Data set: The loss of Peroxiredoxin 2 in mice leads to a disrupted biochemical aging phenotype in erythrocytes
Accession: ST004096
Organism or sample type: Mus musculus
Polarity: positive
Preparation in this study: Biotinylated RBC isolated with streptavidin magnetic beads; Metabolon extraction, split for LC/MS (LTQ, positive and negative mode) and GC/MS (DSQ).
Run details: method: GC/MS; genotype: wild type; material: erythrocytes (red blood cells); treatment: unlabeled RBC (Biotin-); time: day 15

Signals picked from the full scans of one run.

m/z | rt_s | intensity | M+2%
251.1 | 961 | 7.0e4 | -
219.1 | 961 | 6.9e4 | -
177.0 | 961 | 1.1e5 | -
192.0 | 962 | 1.3e5 | -
145.1 | 962 | 6.4e4 | -
130.8 | 962 | 7.7e4 | -
265.1 | 963 | 1.5e5 | -
194.2 | 963 | 7.2e4 | -
284.1 | 963 | 6.3e4 | -
285.0 | 963 | 6.2e4 | -
340.3 | 963 | 1.1e5 | -
431.1 | 963 | 6.9e4 | -
265.7 | 963 | 6.3e4 | -
223.0 | 963 | 6.2e4 | -
339.2 | 964 | 7.5e4 | -
189.1 | 964 | 6.6e4 | -
266.2 | 964 | 8.5e4 | -
278.6 | 964 | 6.3e4 | -
251.0 | 964 | 8.7e4 | -
204.6 | 964 | 1.4e5 | -
267.3 | 965 | 1.3e5 | -
327.0 | 965 | 2.5e5 | -
432.0 | 965 | 6.5e4 | -
146.0 | 965 | 7.7e4 | -
132.1 | 965 | 6.9e4 | -
72.2 | 966 | 2.7e5 | -
415.1 | 966 | 1.2e5 | -
117.1 | 966 | 6.9e4 | -
197.2 | 966 | 7.2e4 | -
165.1 | 966 | 6.3e4 | -
205.9 | 967 | 2.4e5 | -
96.9 | 967 | 1.1e5 | -
204.3 | 967 | 8.5e4 | -
328.2 | 967 | 7.6e4 | -
264.9 | 967 | 1.3e5 | -
177.1 | 968 | 9.8e4 | -
340.1 | 968 | 7.8e4 | -
132.4 | 968 | 7.9e4 | -
429.8 | 968 | 6.8e4 | -
145.5 | 968 | 6.5e4 | -
222.2 | 969 | 6.4e4 | -
116.9 | 969 | 6.2e4 | -
146.3 | 969 | 1.1e5 | -
194.2 | 969 | 6.6e4 | -
145.5 | 970 | 8.1e4 | -
210.1 | 970 | 7.7e4 | -
415.4 | 970 | 8.8e4 | -
121.2 | 971 | 7.6e4 | -
222.1 | 971 | 6.4e4 | -
356.2 | 971 | 6.1e4 | -
326.1 | 972 | 1.1e5 | -
249.1 | 972 | 9.1e4 | -
251.1 | 972 | 1.2e5 | -
190.2 | 972 | 6.7e4 | -
96.0 | 972 | 2.2e5 | -
118.8 | 972 | 8.1e4 | -
194.2 | 973 | 8.2e4 | -
146.7 | 973 | 1.9e5 | -
95.5 | 973 | 6.3e4 | -
97.0 | 974 | 1.1e5 | -
356.1 | 974 | 8.6e4 | -
179.1 | 974 | 7.4e4 | -
163.0 | 974 | 6.8e4 | -
340.7 | 974 | 2.4e5 | -
430.1 | 974 | 9.5e4 | -
203.3 | 974 | 7.1e4 | -
97.3 | 974 | 6.2e4 | -
145.2 | 975 | 7.2e4 | -
269.2 | 975 | 6.2e4 | -
192.3 | 975 | 9.1e4 | -
119.1 | 975 | 7.9e4 | -
280.1 | 975 | 9.0e4 | -
248.9 | 975 | 8.7e4 | -
328.0 | 975 | 8.1e4 | -
416.3 | 975 | 7.6e4 | -
344.0 | 975 | 6.5e4 | -
120.4 | 975 | 6.8e4 | -
59.1 | 976 | 8.5e4 | -
132.3 | 976 | 8.1e4 | -
71.9 | 976 | 7.2e4 | -
103.1 | 976 | 6.3e4 | -
197.2 | 976 | 6.1e4 | -
206.0 | 976 | 2.9e5 | -
204.4 | 976 | 1.2e5 | -
249.1 | 977 | 8.8e4 | -
94.3 | 977 | 8.0e4 | -
339.9 | 978 | 7.2e4 | -
146.0 | 978 | 8.2e4 | -
268.1 | 978 | 7.8e4 | -
197.2 | 979 | 8.4e4 | -
294.8 | 979 | 7.1e4 | -
145.5 | 979 | 6.3e4 | -
119.0 | 979 | 8.6e4 | -
239.1 | 979 | 8.1e4 | -
250.1 | 979 | 7.1e4 | -
222.0 | 979 | 6.5e4 | -
280.6 | 979 | 1.9e5 | -
205.2 | 979 | 1.5e5 | -
192.1 | 979 | 1.1e5 | -
265.3 | 979 | 9.3e4 | -
414.9 | 979 | 8.0e4 | -
96.8 | 979 | 6.9e4 | -
134.1 | 979 | 6.2e4 | -
206.5 | 980 | 2.8e5 | -
355.7 | 980 | 6.3e4 | -
190.4 | 980 | 1.3e5 | -
328.1 | 980 | 7.3e4 | -
194.2 | 981 | 7.0e4 | -
401.1 | 981 | 7.9e4 | -
146.4 | 981 | 9.1e4 | -
134.7 | 981 | 9.0e4 | -
357.0 | 981 | 7.1e4 | -
105.0 | 981 | 6.5e4 | -
95.8 | 982 | 1.0e5 | -
430.1 | 982 | 8.5e4 | -
189.9 | 982 | 7.2e4 | -
72.3 | 982 | 1.8e5 | -
253.2 | 982 | 7.0e4 | -
355.5 | 982 | 6.9e4 | -
197.2 | 983 | 6.6e4 | -
96.0 | 983 | 2.4e5 | -
145.0 | 983 | 6.1e4 | -
429.3 | 983 | 1.1e5 | -
220.7 | 983 | 9.6e4 | -
204.5 | 983 | 7.8e4 | -
66.1 | 984 | 6.4e4 | -
415.3 | 984 | 6.3e4 | -
129.0 | 984 | 1.7e5 | -
309.8 | 984 | 7.2e4 | -
219.1 | 984 | 6.5e4 | -
280.6 | 984 | 3.3e5 | -
205.2 | 984 | 1.8e5 | -
310.7 | 984 | 1.7e5 | -
55.1 | 984 | 7.3e4 | -
338.1 | 984 | 7.3e4 | -
59.1 | 985 | 9.9e4 | -
77.0 | 985 | 6.7e4 | -
204.0 | 985 | 6.5e4 | -
279.7 | 985 | 1.1e5 | -
149.1 | 985 | 1.0e5 | -
205.8 | 985 | 1.8e5 | -
266.3 | 985 | 9.7e4 | -
95.7 | 985 | 1.6e5 | -
223.1 | 986 | 6.7e4 | -
326.1 | 986 | 9.1e4 | -
72.4 | 986 | 2.9e5 | -
116.9 | 986 | 8.2e4 | -
415.2 | 986 | 6.2e4 | -
429.1 | 986 | 1.8e5 | -
265.1 | 986 | 1.5e5 | -
343.1 | 986 | 1.4e5 | -
190.2 | 986 | 9.9e4 | -
284.2 | 986 | 7.4e4 | -
153.9 | 986 | 6.1e4 | -
163.0 | 987 | 6.5e4 | -
324.3 | 987 | 6.5e4 | -
96.3 | 987 | 1.2e5 | -
312.0 | 987 | 6.4e4 | -
317.0 | 987 | 6.4e4 | -
401.4 | 987 | 6.2e4 | -
132.6 | 988 | 1.4e5 | -
354.7 | 988 | 8.7e4 | -
197.3 | 988 | 6.4e4 | -
192.1 | 988 | 1.0e5 | -
222.1 | 988 | 6.7e4 | -
269.2 | 988 | 6.8e4 | -
219.1 | 989 | 7.2e4 | -
268.0 | 989 | 7.1e4 | -
431.1 | 989 | 8.3e4 | -
266.1 | 989 | 7.3e4 | -
194.2 | 990 | 8.0e4 | -
326.3 | 990 | 7.9e4 | -
179.1 | 990 | 7.6e4 | -
253.1 | 990 | 7.6e4 | -
340.7 | 990 | 2.7e5 | -
204.6 | 990 | 1.4e5 | -
251.1 | 990 | 1.1e5 | -
119.8 | 990 | 6.6e4 | -
145.9 | 990 | 6.4e4 | -
415.2 | 990 | 1.1e5 | -
324.7 | 990 | 9.1e4 | -
71.3 | 990 | 6.9e4 | -
59.2 | 990 | 6.9e4 | -
237.1 | 990 | 6.3e4 | -
339.4 | 990 | 6.1e4 | -
280.3 | 991 | 1.1e5 | -
356.1 | 991 | 7.2e4 | -
313.3 | 991 | 7.6e4 | -
204.0 | 991 | 7.2e4 | -
189.3 | 991 | 6.2e4 | -
205.1 | 991 | 1.5e5 | -
72.0 | 991 | 8.5e4 | -
146.5 | 992 | 1.5e5 | -
121.1 | 993 | 6.7e4 | -
96.3 | 993 | 1.6e5 | -
132.7 | 993 | 1.6e5 | -
329.0 | 993 | 7.3e4 | -
326.2 | 993 | 6.8e4 | -
279.0 | 994 | 7.9e4 | -
117.1 | 994 | 7.4e4 | -
